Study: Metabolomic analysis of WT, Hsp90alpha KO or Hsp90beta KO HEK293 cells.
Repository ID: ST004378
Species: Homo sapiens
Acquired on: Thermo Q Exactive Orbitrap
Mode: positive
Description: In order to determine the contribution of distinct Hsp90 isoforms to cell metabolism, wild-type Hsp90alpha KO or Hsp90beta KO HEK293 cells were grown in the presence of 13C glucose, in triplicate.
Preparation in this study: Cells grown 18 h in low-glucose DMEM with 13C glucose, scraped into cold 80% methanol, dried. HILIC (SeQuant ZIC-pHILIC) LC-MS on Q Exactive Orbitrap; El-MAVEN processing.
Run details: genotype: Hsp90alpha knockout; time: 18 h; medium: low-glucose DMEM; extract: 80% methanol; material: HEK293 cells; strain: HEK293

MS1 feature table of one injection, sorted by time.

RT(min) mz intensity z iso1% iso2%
12.70 283.019 1.6e5 - - -
12.70 161.993 3.0e4 - - -
12.72 267.057 2.5e5 - - -
12.72 261.037 2.0e5 - - -
12.72 128.071 1.4e5 - - -
12.72 460.824 1.2e5 - - -
12.72 184.082 3.7e4 - - -
12.72 323.078 2.9e4 - - -
12.74 358.876 6.2e4 - - -
12.74 560.949 4.2e4 - - -
12.74 439.842 3.0e4 - - -
12.76 289.039 1.7e5 - - -
12.76 120.966 2.9e4 - - -
12.78 142.948 2.7e5 - - -
12.78 265.056 1.4e5 - - -
12.78 416.873 1.3e5 - - -
12.78 240.925 1.2e5 - - -
12.78 183.975 7.6e4 - - -
12.78 145.097 7.1e4 - - -
12.78 317.042 3.4e4 - - -
12.78 320.053 3.0e4 - - -
12.80 126.022 8.2e4 - - -
12.80 280.060 6.6e4 - - -
12.80 218.943 6.4e4 - - -
12.80 262.907 6.0e4 - - -
12.80 276.047 5.8e4 - - -
12.80 278.054 5.6e4 - - -
12.80 186.107 4.8e4 - - -
12.80 221.012 4.3e4 - - -
12.80 528.838 4.2e4 - - -
12.80 180.087 4.1e4 - - -
12.80 224.022 4.1e4 - - -
12.80 226.029 3.9e4 - - -
12.80 185.165 3.3e4 - - -
12.80 237.016 3.0e4 - - -
12.82 277.050 7.9e4 - - -
12.82 373.154 7.7e4 - - -
12.82 414.896 6.7e4 - - -
12.82 275.043 6.2e4 - - -
12.82 367.134 6.1e4 - - -
